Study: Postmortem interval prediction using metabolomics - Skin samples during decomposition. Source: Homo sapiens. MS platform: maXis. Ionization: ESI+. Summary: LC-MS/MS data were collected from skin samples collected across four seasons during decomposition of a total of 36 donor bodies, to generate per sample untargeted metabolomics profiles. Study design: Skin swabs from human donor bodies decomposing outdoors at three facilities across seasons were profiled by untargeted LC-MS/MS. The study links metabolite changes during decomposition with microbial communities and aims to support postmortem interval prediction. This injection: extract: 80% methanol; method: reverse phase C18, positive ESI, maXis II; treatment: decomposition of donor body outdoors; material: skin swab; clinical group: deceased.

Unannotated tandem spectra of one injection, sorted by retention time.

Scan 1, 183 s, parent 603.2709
[
433.1834 (3.56)
433.1494 (2.38)
417.1766 (4.64)
416.1630 (12.98)
416.1160 (2.45)
415.1631 (100.00)
415.0654 (5.82)
395.2021 (2.28)
264.0779 (2.20)
263.0777 (17.29)
247.0799 (2.35)
246.0781 (2.25)
245.0667 (14.55)
235.0962 (2.88)
227.0566 (16.25)
211.1637 (2.23)
209.0488 (5.48)
]

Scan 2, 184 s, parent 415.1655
[
415.1670 (100.00)
413.2059 (10.77)
397.2034 (27.39)
395.2033 (8.31)
381.1736 (10.16)
359.2143 (13.54)
323.1755 (14.15)
317.2325 (13.54)
281.0601 (12.93)
280.0809 (16.61)
264.0714 (17.54)
263.0779 (94.48)
245.1695 (13.23)
245.0749 (56.01)
233.0641 (13.54)
229.0809 (14.77)
229.0439 (9.54)
227.0556 (32.62)
227.0258 (14.77)
225.0215 (18.46)
209.0502 (18.46)
199.0589 (9.54)
191.1285 (7.39)
191.0309 (13.84)
171.0988 (15.38)
169.0820 (12.93)
167.0415 (18.15)
165.0000 (10.16)
133.0812 (17.85)
98.0637 (11.69)
]

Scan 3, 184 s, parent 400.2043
[
398.1898 (10.44)
398.1552 (4.75)
384.1575 (7.91)
383.1496 (9.18)
382.1924 (7.59)
381.1093 (8.23)
351.1027 (10.60)
351.0851 (7.12)
331.1291 (9.49)
320.0941 (7.91)
313.1201 (9.34)
307.1061 (6.49)
301.0608 (8.23)
292.1059 (10.92)
288.1946 (6.33)
274.0614 (7.91)
263.0746 (5.06)
263.0384 (6.96)
261.0983 (7.43)
253.1118 (9.81)
248.1011 (7.75)
247.0850 (6.01)
234.0627 (6.33)
230.0405 (10.13)
217.0886 (7.75)
216.0707 (9.81)
215.0778 (8.86)
212.0998 (13.77)
211.0931 (100.00)
211.0140 (5.70)
205.0692 (6.49)
202.0719 (5.38)
185.0795 (9.49)
173.0480 (10.28)
169.0669 (6.49)
139.0391 (6.33)
]

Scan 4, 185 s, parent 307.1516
[
307.1474 (100.00)
305.1606 (12.28)
305.1241 (16.08)
291.0602 (18.42)
289.1427 (18.13)
273.1650 (13.45)
261.0581 (9.36)
247.1745 (9.94)
205.1646 (14.04)
119.9554 (18.42)
]

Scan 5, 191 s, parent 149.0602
[
149.0589 (100.00)
105.0342 (10.49)
]

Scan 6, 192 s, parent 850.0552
[
850.0438 (33.69)
808.9947 (16.22)
808.9432 (9.52)
807.9791 (100.00)
807.8206 (13.40)
684.2062 (10.05)
675.9363 (11.29)
655.9520 (15.87)
635.8242 (9.17)
623.2120 (8.11)
619.2297 (8.29)
615.9266 (9.52)
589.2435 (9.34)
549.1837 (12.17)
527.9863 (12.88)
520.9640 (12.70)
491.1051 (9.70)
461.9928 (9.88)
453.9781 (10.05)
435.0480 (8.82)
360.2245 (7.93)
347.1338 (9.70)
333.9713 (7.93)
333.1825 (7.76)
303.0480 (8.64)
299.9268 (9.00)
289.8880 (7.59)
279.9635 (11.29)
269.9426 (9.70)
250.9106 (9.17)
248.9107 (8.47)
225.8974 (12.17)
216.9532 (7.59)
193.1274 (9.34)
184.9757 (9.00)
155.9263 (12.88)
]

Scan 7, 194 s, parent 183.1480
[
183.1454 (100.00)
177.9873 (10.65)
165.0798 (8.30)
157.1801 (3.97)
157.1418 (19.49)
156.1367 (59.03)
156.1082 (7.22)
147.8567 (7.04)
141.9527 (5.60)
]

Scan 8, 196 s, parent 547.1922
[
532.3364 (2.13)
505.2992 (3.74)
365.2202 (3.52)
354.2183 (2.42)
339.2052 (4.26)
338.1052 (23.57)
338.0529 (3.08)
337.1010 (100.00)
337.0016 (2.50)
335.1979 (2.42)
335.0103 (2.94)
325.1046 (3.60)
316.1218 (2.86)
313.0656 (2.64)
311.0484 (3.31)
301.1029 (4.70)
300.0906 (2.50)
285.0964 (5.14)
283.0175 (5.14)
279.1438 (2.20)
267.1616 (2.64)
265.1495 (3.31)
263.1348 (3.89)
261.0789 (2.50)
251.0631 (2.13)
234.0858 (8.59)
234.0539 (4.26)
233.0793 (11.16)
233.0604 (9.33)
229.9173 (4.11)
220.0430 (2.57)
215.9156 (2.20)
206.0902 (5.14)
133.9711 (4.11)
97.0337 (4.18)
95.0529 (4.18)
]

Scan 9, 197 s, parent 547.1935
[
534.3704 (2.90)
533.1123 (2.90)
530.2058 (3.04)
478.2148 (5.29)
387.1253 (2.90)
375.1195 (2.97)
339.1946 (3.26)
339.1068 (5.21)
338.1085 (26.44)
337.1046 (100.00)
337.0560 (11.66)
337.0204 (8.76)
335.1416 (4.20)
323.0735 (4.56)
317.0520 (3.48)
303.2341 (5.29)
301.0657 (4.56)
292.1131 (3.48)
291.1912 (3.19)
282.9880 (2.97)
269.1914 (3.26)
269.0634 (2.90)
267.1693 (3.33)
263.1372 (2.82)
261.1426 (3.48)
259.0694 (3.77)
249.1166 (3.55)
234.0899 (4.20)
234.0610 (2.82)
233.0754 (9.41)
233.0469 (3.40)
233.0112 (2.90)
229.0772 (3.48)
214.1357 (3.04)
155.0622 (4.42)
150.0528 (4.06)
]

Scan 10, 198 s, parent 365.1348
[
365.1385 (100.00)
363.1930 (4.90)
363.1473 (1.43)
363.0715 (1.16)
361.2211 (2.72)
349.1862 (3.27)
345.1180 (1.70)
343.0014 (3.13)
337.8156 (2.18)
333.1286 (4.76)
328.2325 (2.52)
309.2119 (2.45)
302.8058 (2.93)
291.2037 (2.31)
291.0911 (1.77)
265.0891 (2.04)
261.0433 (2.72)
256.0879 (3.20)
251.1126 (4.83)
251.0668 (3.00)
233.0848 (2.25)
205.0536 (3.40)
202.1189 (2.93)
201.1259 (1.57)
195.1001 (5.58)
187.0850 (2.25)
179.1097 (3.40)
173.0956 (2.72)
167.0697 (3.40)
]

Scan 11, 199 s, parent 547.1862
[
545.2141 (2.72)
455.2787 (4.34)
421.1608 (4.56)
401.1665 (2.65)
398.2448 (3.53)
377.1912 (2.50)
375.1797 (3.23)
365.1156 (5.37)
361.0672 (3.60)
339.1416 (2.94)
339.1076 (5.51)
338.1074 (22.79)
337.1038 (100.00)
336.9794 (5.00)
333.0859 (3.16)
329.1599 (3.09)
327.0509 (4.04)
307.0483 (3.68)
286.0393 (2.35)
284.0348 (2.13)
283.1605 (3.09)
283.0312 (2.79)
281.1579 (3.82)
281.1317 (4.12)
266.1209 (4.04)
260.0440 (3.31)
259.9148 (2.50)
257.0179 (4.34)
233.0771 (11.91)
233.0555 (5.22)
211.0505 (4.26)
181.0621 (4.26)
177.0914 (3.53)
160.9988 (5.88)
133.0726 (3.90)
]

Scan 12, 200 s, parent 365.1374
[
365.1353 (100.00)
363.1848 (3.12)
363.1247 (4.00)
359.2460 (2.72)
347.1797 (3.52)
345.2108 (3.36)
345.1738 (3.28)
312.2263 (2.88)
310.2080 (4.64)
291.2041 (4.40)
288.0818 (2.88)
287.0337 (1.92)
283.1386 (2.96)
278.0908 (4.16)
251.1203 (4.32)
221.1116 (2.16)
219.0534 (2.80)
212.0731 (0.88)
204.1480 (3.20)
204.0938 (2.32)
195.0678 (5.60)
189.0719 (2.00)
187.0911 (4.48)
169.1228 (4.56)
167.0979 (3.92)
167.0598 (4.32)
166.0755 (2.80)
135.1171 (4.71)
95.0909 (4.40)
]

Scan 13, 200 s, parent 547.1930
[
545.3137 (2.72)
545.2452 (2.31)
545.0354 (2.65)
531.2128 (2.31)
527.3010 (2.51)
513.1282 (2.18)
475.0757 (4.55)
473.1989 (3.40)
399.2348 (3.74)
393.1554 (3.53)
340.1088 (3.40)
339.1234 (6.05)
338.1058 (18.49)
338.0708 (6.80)
337.7968 (2.38)
337.1007 (100.00)
337.0081 (2.51)
336.8541 (2.18)
336.1848 (4.96)
335.1716 (4.42)
331.1971 (5.10)
327.0970 (2.24)
310.1207 (2.85)
307.1996 (3.60)
306.0885 (4.01)
292.1453 (3.67)
289.0986 (2.51)
288.1560 (2.38)
267.1604 (3.88)
234.0805 (4.42)
233.0770 (16.93)
232.1280 (3.33)
217.0943 (2.45)
210.0539 (4.90)
191.0563 (3.33)
149.0554 (4.90)
]

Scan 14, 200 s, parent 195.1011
[
179.0903 (100.00)
170.9669 (84.81)
148.0278 (56.55)
113.9670 (84.81)
85.0688 (82.63)
]

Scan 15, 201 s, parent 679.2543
[
632.3159 (2.74)
501.2243 (2.58)
501.1170 (2.74)
431.2593 (2.64)
408.1919 (2.22)
407.9918 (2.27)
398.2345 (2.58)
380.1701 (2.95)
379.1701 (2.74)
368.2483 (3.56)
367.2098 (6.87)
367.1451 (2.84)
366.1452 (16.17)
365.2010 (6.72)
365.1362 (100.00)
365.0662 (2.43)
364.1208 (2.79)
363.1778 (3.46)
363.1533 (3.26)
351.2085 (4.03)
351.1648 (7.96)
351.1033 (2.53)
339.1823 (2.33)
338.1066 (7.39)
337.1024 (34.47)
335.1363 (3.05)
309.1797 (2.33)
289.9818 (2.43)
268.0998 (2.53)
216.1281 (2.58)
202.9236 (2.69)
193.1313 (3.15)
193.0469 (3.41)
175.0683 (2.53)
167.0632 (2.33)
107.0524 (3.20)
]

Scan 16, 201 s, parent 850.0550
[
850.0492 (27.15)
814.2401 (6.82)
809.9926 (6.82)
809.0155 (10.05)
808.9643 (6.70)
808.0012 (100.00)
807.9068 (24.88)
675.9650 (8.25)
675.8862 (6.58)
636.2452 (6.10)
567.3229 (8.25)
563.9875 (10.17)
563.9209 (6.82)
550.3005 (6.10)
539.2586 (8.73)
523.9212 (6.34)
465.1944 (8.14)
439.1422 (5.98)
431.9644 (6.22)
429.9700 (6.70)
429.0654 (5.74)
411.9323 (5.74)
395.0982 (9.33)
381.1383 (7.06)
359.8865 (6.58)
317.9054 (6.34)
316.0657 (6.34)
303.1624 (6.10)
263.0455 (7.29)
255.9311 (6.34)
251.8991 (5.86)
219.0243 (6.58)
208.0356 (5.98)
187.0332 (5.86)
164.0408 (6.34)
159.0837 (6.10)
]

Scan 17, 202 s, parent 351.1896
[
349.1891 (49.11)
349.1064 (33.04)
348.0440 (18.75)
335.2554 (33.04)
335.2215 (32.15)
335.1862 (32.15)
334.1873 (17.86)
333.2220 (51.79)
332.2675 (41.96)
332.2298 (14.29)
316.1683 (50.00)
297.1673 (29.47)
293.1257 (17.86)
287.0125 (45.53)
285.0860 (31.25)
281.1819 (31.25)
281.0531 (46.43)
276.1644 (42.85)
263.0579 (44.64)
249.1170 (32.15)
241.1231 (53.57)
236.0625 (63.40)
235.0965 (100.00)
229.1001 (11.61)
227.2095 (35.72)
221.1397 (55.36)
196.1401 (60.72)
183.0631 (44.64)
179.0684 (29.47)
173.1075 (47.32)
]

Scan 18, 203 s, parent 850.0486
[
809.0313 (14.86)
808.9767 (9.77)
807.9991 (100.00)
807.9431 (31.64)
807.8950 (16.64)
807.8272 (12.24)
675.9738 (16.24)
619.3303 (7.70)
619.1458 (8.67)
591.2440 (9.08)
565.8693 (7.84)
563.9786 (8.67)
539.2533 (8.80)
519.9424 (5.64)
482.9723 (5.78)
472.9599 (7.29)
460.9814 (8.80)
453.1512 (7.15)
442.9809 (7.15)
423.1611 (5.64)
361.0971 (7.15)
353.1179 (6.60)
323.1484 (6.46)
320.9192 (8.67)
319.9128 (7.70)
297.9401 (6.74)
289.9283 (10.04)
287.1125 (5.50)
279.0874 (7.43)
267.0139 (7.98)
250.8944 (7.01)
245.9321 (6.19)
215.9715 (6.05)
198.0793 (9.49)
175.9933 (9.77)
171.0787 (7.01)
]

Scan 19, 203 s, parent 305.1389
[
305.1346 (100.00)
303.1578 (10.33)
303.0911 (11.85)
289.1420 (8.21)
287.1972 (5.47)
243.0646 (12.46)
223.0981 (8.21)
215.0291 (19.15)
125.0639 (22.50)
122.0381 (9.42)
]

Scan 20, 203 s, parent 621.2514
[
449.1691 (10.25)
423.1249 (10.25)
412.1889 (14.70)
411.9884 (10.02)
407.1754 (13.37)
405.2035 (11.13)
395.1621 (12.92)
391.9266 (10.47)
365.1076 (10.47)
365.0779 (12.47)
353.1786 (10.25)
351.1651 (14.03)
346.2679 (11.13)
340.0460 (12.47)
339.1689 (14.26)
337.1065 (9.58)
337.0726 (12.02)
327.1053 (10.91)
312.2031 (10.47)
311.1868 (11.58)
307.1168 (10.25)
307.0886 (11.13)
306.1295 (10.25)
305.1897 (10.25)
305.1370 (100.00)
293.1485 (12.70)
278.1046 (15.15)
277.1193 (16.48)
233.0195 (10.69)
215.1124 (10.02)
185.0825 (14.70)
177.0878 (10.47)
167.0922 (14.03)
163.0827 (13.59)
107.0541 (19.60)
97.0691 (18.48)
]

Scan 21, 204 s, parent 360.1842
[
344.1371 (5.55)
343.1892 (4.50)
343.1213 (8.89)
341.1918 (9.31)
337.2071 (4.29)
325.1685 (4.81)
319.1772 (4.60)
289.1770 (4.60)
285.0670 (5.33)
283.1462 (3.03)
283.0885 (6.17)
271.0818 (5.13)
265.0071 (3.24)
259.1624 (3.03)
255.1010 (8.89)
233.1132 (3.97)
227.1011 (3.66)
223.1525 (6.38)
219.0718 (2.82)
199.1001 (5.96)
197.1176 (4.71)
187.1088 (4.92)
185.0773 (5.02)
183.0996 (3.97)
167.0751 (5.13)
164.0749 (26.25)
163.0753 (100.00)
163.0382 (3.97)
162.9262 (7.53)
105.0329 (10.88)
101.0181 (5.65)
]

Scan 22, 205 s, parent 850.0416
[
850.0416 (47.05)
809.9951 (13.65)
808.9681 (21.79)
808.9217 (17.72)
807.9996 (100.00)
807.8034 (17.31)
676.0527 (9.78)
675.9608 (8.35)
675.9108 (9.17)
630.3483 (9.98)
609.3468 (10.59)
561.0862 (12.02)
543.9794 (12.62)
537.2230 (9.78)
500.9718 (12.83)
451.9628 (15.88)
451.3755 (11.00)
435.1342 (8.96)
422.2047 (8.15)
419.1404 (8.15)
411.9286 (10.39)
393.1930 (12.02)
391.1483 (9.17)
375.9531 (10.18)
344.0401 (8.15)
329.9767 (14.47)
327.0105 (9.17)
304.0844 (11.20)
289.1433 (10.59)
280.1316 (8.35)
277.9520 (8.96)
245.0207 (9.57)
201.1160 (20.97)
181.0426 (10.18)
162.1003 (11.81)
99.0880 (12.22)
]

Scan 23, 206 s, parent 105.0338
[
105.3013 (4.24)
105.0685 (18.24)
105.0363 (100.00)
]

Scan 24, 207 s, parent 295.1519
[
295.1548 (100.00)
293.1513 (21.42)
287.0847 (12.50)
286.0397 (6.85)
277.1607 (15.77)
276.7946 (4.46)
276.2017 (11.61)
276.1333 (4.76)
275.1532 (11.01)
260.2098 (9.52)
259.0655 (15.77)
258.1839 (9.82)
257.1004 (8.04)
241.0594 (8.93)
233.1085 (20.84)
221.1194 (16.97)
219.1342 (11.90)
205.0997 (15.48)
177.1566 (12.20)
163.1116 (9.52)
143.0589 (10.42)
]

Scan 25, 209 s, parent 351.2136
[
349.1888 (65.76)
349.1495 (53.93)
335.1909 (64.49)
333.2069 (46.04)
319.1422 (38.14)
313.2258 (48.67)
306.1687 (53.93)
304.1972 (67.09)
303.1562 (53.93)
295.2039 (56.57)
293.0692 (57.89)
291.1231 (27.62)
285.0743 (50.00)
284.0361 (25.00)
283.8247 (27.62)
257.1270 (57.89)
237.1124 (68.42)
217.1094 (60.50)
215.0199 (80.28)
213.1182 (100.00)
212.0776 (60.50)
210.1135 (56.57)
209.1316 (35.51)
203.0788 (56.57)
189.1356 (61.83)
183.0650 (78.95)
183.0359 (73.68)
167.0343 (65.76)
165.0905 (51.30)
160.9815 (52.63)
158.0303 (72.36)
123.0329 (71.03)
93.0781 (98.67)
]

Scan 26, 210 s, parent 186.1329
[
181.1245 (46.39)
163.9247 (53.61)
151.1145 (100.00)
145.1071 (69.58)
123.1122 (76.81)
]

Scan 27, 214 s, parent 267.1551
[
265.2549 (95.28)
251.2084 (100.00)
250.1698 (28.58)
249.1166 (66.68)
246.8783 (42.88)
233.0342 (49.20)
216.0294 (77.76)
209.0957 (88.88)
207.0351 (93.68)
195.1270 (84.16)
190.1415 (53.96)
184.1742 (87.28)
176.1216 (92.08)
171.1060 (76.24)
150.1308 (84.16)
]

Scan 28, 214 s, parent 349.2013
[
349.1977 (100.00)
347.1869 (7.82)
334.2661 (12.38)
333.2731 (15.97)
333.1691 (11.40)
332.1717 (14.66)
313.1762 (13.02)
313.1500 (12.71)
309.1607 (5.21)
307.1503 (10.10)
295.1966 (12.38)
294.1790 (15.64)
291.1593 (13.35)
275.1705 (14.00)
261.0567 (18.24)
259.1451 (26.39)
223.0327 (17.59)
215.1414 (17.92)
209.1272 (19.21)
207.1284 (10.42)
189.1379 (17.26)
165.0797 (10.75)
163.1122 (15.97)
160.1024 (15.31)
153.1017 (4.89)
151.0921 (10.10)
117.0498 (22.80)
97.0936 (17.92)
91.9049 (4.56)
]

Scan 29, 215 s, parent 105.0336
[
105.0330 (100.00)
95.0401 (16.44)
]

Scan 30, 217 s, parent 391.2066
[
389.2411 (45.37)
389.1559 (48.45)
375.0722 (33.07)
373.1871 (31.55)
371.1390 (50.00)
363.2231 (31.55)
363.1662 (33.07)
357.2536 (38.46)
356.1615 (47.69)
354.1786 (27.68)
336.2633 (25.38)
334.1688 (43.06)
327.1613 (69.24)
325.1919 (23.84)
279.1270 (25.38)
263.0831 (30.76)
253.0401 (34.62)
245.0937 (36.91)
242.0607 (39.98)
237.0977 (30.76)
237.0276 (30.76)
233.0833 (36.91)
233.0648 (33.07)
223.1598 (29.23)
220.1001 (47.69)
191.1093 (29.23)
187.0925 (47.69)
163.1041 (39.22)
149.0276 (100.00)
149.0029 (85.38)
139.1010 (48.45)
113.1362 (48.45)
109.0654 (50.76)
107.0874 (33.83)
99.0813 (53.08)
97.0257 (35.38)
]

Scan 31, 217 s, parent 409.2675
[
407.2088 (100.00)
407.1667 (55.18)
392.2409 (9.26)
391.1121 (15.19)
390.2188 (15.93)
389.2288 (21.48)
386.1126 (14.44)
373.1539 (9.26)
371.1734 (16.66)
369.0867 (18.52)
363.2615 (8.15)
357.1938 (12.60)
325.1540 (11.48)
317.2209 (13.71)
313.1541 (15.55)
302.1112 (12.60)
301.1092 (18.15)
287.2117 (11.85)
265.2302 (13.33)
265.1303 (14.82)
251.1150 (24.82)
250.0854 (22.22)
249.1037 (21.11)
247.0828 (8.89)
247.0045 (22.60)
242.9779 (7.41)
242.1026 (8.89)
233.0664 (31.10)
232.8373 (14.44)
222.1503 (10.37)
211.1093 (23.71)
207.0695 (12.60)
203.0952 (14.44)
166.0937 (14.82)
163.0592 (17.77)
127.1028 (24.44)
]

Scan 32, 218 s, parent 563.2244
[
561.2060 (2.90)
526.2931 (3.24)
404.2144 (3.10)
369.1653 (2.97)
365.1360 (4.32)
339.1023 (8.91)
338.1092 (18.21)
337.1931 (8.91)
337.1008 (100.00)
337.0443 (7.09)
337.0231 (4.25)
335.1852 (8.30)
299.1649 (2.97)
293.1438 (3.31)
291.1068 (3.31)
280.0736 (3.58)
267.1537 (3.44)
265.0801 (3.31)
259.0912 (4.32)
256.0925 (3.44)
251.1170 (6.75)
250.0528 (3.10)
249.1151 (21.12)
249.0638 (3.78)
233.1087 (3.04)
233.0739 (3.98)
233.0484 (3.31)
230.0556 (4.18)
213.1045 (3.31)
211.1032 (3.10)
179.0276 (4.39)
177.0599 (3.58)
160.9841 (3.24)
153.0610 (3.91)
135.1168 (3.17)
107.0512 (3.58)
]

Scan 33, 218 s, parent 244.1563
[
228.1177 (7.20)
227.1295 (100.00)
227.0957 (16.55)
209.1141 (26.98)
203.0210 (25.17)
192.1391 (12.59)
191.1434 (18.70)
181.1290 (46.41)
179.0914 (15.47)
177.0170 (19.42)
173.1206 (12.23)
135.1075 (21.95)
97.0977 (16.55)
]

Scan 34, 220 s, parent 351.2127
[
351.2095 (100.00)
349.1953 (10.60)
349.1572 (7.87)
335.2196 (3.83)
334.1252 (4.84)
331.1534 (1.72)
317.1941 (4.84)
311.0374 (5.25)
310.0975 (5.65)
267.1287 (2.93)
261.0486 (5.15)
251.1114 (4.34)
247.1438 (3.23)
240.2331 (1.21)
237.0990 (2.83)
233.0640 (3.94)
230.1379 (4.84)
209.1203 (5.65)
193.1210 (3.53)
191.0107 (5.75)
185.1337 (4.04)
177.0529 (4.24)
175.1213 (6.46)
174.0652 (4.44)
143.1102 (7.87)
135.0443 (4.14)
110.0736 (5.75)
97.0673 (6.46)
]

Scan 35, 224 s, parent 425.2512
[
425.2498 (100.00)
423.2928 (8.86)
423.2497 (9.93)
423.2172 (11.88)
423.1820 (9.05)
408.2118 (5.85)
391.2025 (10.99)
389.0848 (7.09)
365.1425 (11.17)
358.2162 (7.45)
315.2345 (12.05)
313.1833 (8.86)
290.2029 (7.98)
281.1600 (6.56)
278.1803 (8.69)
273.1755 (10.82)
257.0219 (5.67)
236.9773 (6.03)
235.2014 (10.28)
233.0635 (6.38)
229.0605 (5.67)
217.0968 (9.22)
207.0709 (9.40)
199.0131 (10.82)
196.0569 (9.93)
193.1205 (5.85)
189.1338 (8.51)
181.0878 (9.58)
173.1379 (7.62)
165.0950 (6.74)
154.0074 (7.09)
151.1126 (6.03)
147.0848 (9.22)
130.0417 (11.70)
106.0298 (11.35)
99.0410 (6.03)
]

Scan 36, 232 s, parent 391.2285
[
389.2125 (12.94)
389.1750 (20.46)
375.2200 (10.14)
374.2199 (26.22)
373.2165 (100.00)
355.2050 (20.10)
331.1071 (13.11)
329.1552 (8.04)
308.2074 (10.66)
281.1545 (10.14)
275.2049 (16.96)
267.1810 (10.14)
265.1113 (9.79)
249.1452 (7.69)
249.0472 (9.27)
245.1411 (36.01)
234.2118 (8.92)
233.0837 (12.76)
231.0577 (12.59)
229.0340 (9.79)
228.1403 (14.51)
227.1226 (17.83)
227.1036 (22.20)
217.1494 (17.31)
213.0915 (19.41)
193.0845 (9.44)
189.1066 (8.57)
185.0965 (10.84)
171.1038 (11.02)
157.0914 (10.14)
153.0899 (12.94)
149.0245 (10.66)
129.0964 (16.43)
125.0848 (11.36)
101.0994 (8.04)
87.0417 (10.31)
]

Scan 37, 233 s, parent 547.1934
[
545.2936 (2.65)
531.2783 (4.36)
531.2362 (2.59)
527.9939 (2.46)
525.1921 (2.72)
490.2461 (2.53)
454.2344 (4.49)
453.9393 (2.78)
434.1633 (2.84)
429.1516 (2.91)
411.2589 (3.60)
410.2258 (3.73)
405.2133 (3.10)
392.2487 (2.53)
357.2550 (3.85)
349.1395 (2.78)
339.1201 (7.01)
338.1118 (20.02)
338.0645 (2.40)
337.1030 (100.00)
309.1584 (3.73)
309.0152 (2.40)
307.1624 (3.22)
305.1335 (2.40)
273.1701 (4.68)
261.1140 (2.46)
261.0895 (3.16)
253.1412 (3.35)
249.1008 (2.72)
236.1694 (2.97)
234.0840 (2.53)
233.0800 (12.26)
233.0395 (3.22)
167.0677 (4.10)
165.0988 (5.81)
157.1031 (3.03)
]

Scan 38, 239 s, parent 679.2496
[
676.3347 (5.29)
569.1578 (3.26)
511.3079 (3.19)
439.8932 (3.87)
437.2113 (3.32)
393.1330 (3.05)
376.1999 (2.98)
368.2047 (4.28)
367.0918 (5.63)
366.1414 (33.91)
366.0899 (5.56)
365.1348 (100.00)
365.0292 (5.50)
364.8916 (5.70)
363.0820 (3.12)
362.6605 (3.66)
351.1671 (4.14)
338.1104 (8.21)
337.1036 (58.50)
337.0466 (4.00)
336.1853 (3.26)
335.1920 (6.04)
334.0974 (4.68)
319.1884 (3.93)
317.8017 (3.32)
305.1324 (3.39)
287.0480 (5.50)
279.0668 (5.36)
263.0845 (3.05)
259.1048 (4.41)
197.0108 (3.05)
189.1118 (3.12)
163.0709 (3.87)
127.0780 (3.53)
105.0619 (6.11)
99.0844 (3.26)
]

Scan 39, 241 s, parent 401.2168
[
401.2220 (100.00)
399.0733 (26.86)
385.2222 (24.16)
367.2204 (19.80)
364.2337 (19.13)
346.2163 (19.13)
311.1790 (18.79)
309.1981 (23.16)
285.1506 (20.13)
277.1784 (24.50)
274.1839 (18.46)
271.1332 (20.13)
240.1012 (16.77)
227.0204 (23.16)
220.1349 (18.12)
213.1149 (51.32)
205.0885 (21.14)
203.1003 (24.16)
199.0938 (27.17)
182.1143 (23.49)
181.1585 (19.13)
173.1342 (17.44)
165.0575 (21.81)
164.0802 (18.79)
163.0700 (22.14)
151.0719 (18.12)
149.1043 (18.12)
147.1176 (22.49)
140.0072 (27.17)
125.0890 (20.13)
113.0660 (25.51)
111.0771 (20.80)
103.0412 (18.12)
101.1005 (18.46)
97.1026 (23.83)
90.0528 (19.13)
]

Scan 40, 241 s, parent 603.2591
[
581.2331 (3.70)
567.3187 (3.61)
565.3945 (4.24)
565.2953 (3.79)
504.3069 (4.15)
468.2560 (4.33)
437.1826 (4.33)
393.2822 (5.33)
392.1387 (4.24)
388.0778 (5.78)
367.1531 (4.60)
366.1353 (15.98)
366.0995 (5.87)
365.1891 (6.95)
365.1348 (100.00)
337.1071 (4.15)
337.0652 (3.97)
317.0957 (3.79)
316.1125 (4.69)
301.1346 (6.14)
285.0741 (4.42)
284.0551 (5.05)
279.1898 (3.52)
279.1050 (5.51)
278.1934 (9.11)
275.2134 (5.05)
262.1205 (9.39)
261.1103 (17.33)
253.0671 (3.97)
246.1275 (4.06)
220.1046 (3.61)
209.1187 (4.60)
191.1329 (5.69)
187.0840 (3.79)
179.0701 (4.60)
171.1056 (4.78)
]
